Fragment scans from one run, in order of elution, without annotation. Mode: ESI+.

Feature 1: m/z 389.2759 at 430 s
main peaks | 296.1408 179.0749 197.1017 169.0625 125.0766 288.2548 125.0343 170.1532 250.2040 307.1417

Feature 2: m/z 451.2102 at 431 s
main peaks | 442.1948 443.1903 154.0340 442.6978 262.1324 206.0989 247.1287 232.1207 261.1418 220.1244

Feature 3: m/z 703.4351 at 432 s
main peaks | 278.1048 417.2024 385.2262 279.1075 125.0313 248.1451 263.1604 138.0352 701.3978 418.2023

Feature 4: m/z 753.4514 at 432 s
main peaks | 417.2051 278.1032 434.2068 419.2014 418.2106 279.1100 248.1567 159.1289 295.1277
other peaks | 435.2016

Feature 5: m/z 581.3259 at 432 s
main peaks | 553.2816 421.2435 493.2598 508.2672 494.2689 405.2017 407.2249 579.3301 199.1124 281.1223

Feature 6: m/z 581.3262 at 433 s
main peaks | 553.2787 422.2457 493.2637 421.2369 280.1187 578.2793 535.3029 579.3360 186.0608 579.3032

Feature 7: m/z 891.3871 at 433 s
main peaks | 475.1559 847.3939 505.1632 257.1206 476.1617 409.1969 415.2786 889.3973 453.1895 864.3633

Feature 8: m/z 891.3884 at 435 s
main peaks | 847.2237 501.1037 863.1912 505.0657 353.1750 226.0185 278.0553 887.2457 623.2424 812.2377

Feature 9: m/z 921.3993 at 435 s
main peaks | 505.0578 439.1104 506.0582 577.2204 471.1449 141.0301 451.1417 894.1921 789.8438 435.0381

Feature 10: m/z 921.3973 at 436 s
main peaks | 893.2041 506.0748 505.0623 441.1055 789.8136 439.1042 289.0460 575.1764 542.1689 677.8338

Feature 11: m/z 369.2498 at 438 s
main peaks | 367.2707 310.7047 285.1859 147.1137 168.0397 171.0966 297.1737 313.2241 298.9203 139.0356

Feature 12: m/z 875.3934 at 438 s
main peaks | 459.1750 441.1639 337.2342 460.1751
other peaks | 461.1738 423.1529 491.1412 409.1942 443.1753 303.0932

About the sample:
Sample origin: Cyanobacteria
MS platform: maXis
Preparation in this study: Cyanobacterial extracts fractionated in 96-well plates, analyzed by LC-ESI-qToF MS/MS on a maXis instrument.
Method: LC-ESI-qToF MS/MS, maXis
Data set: Cyanobacteria
Accession: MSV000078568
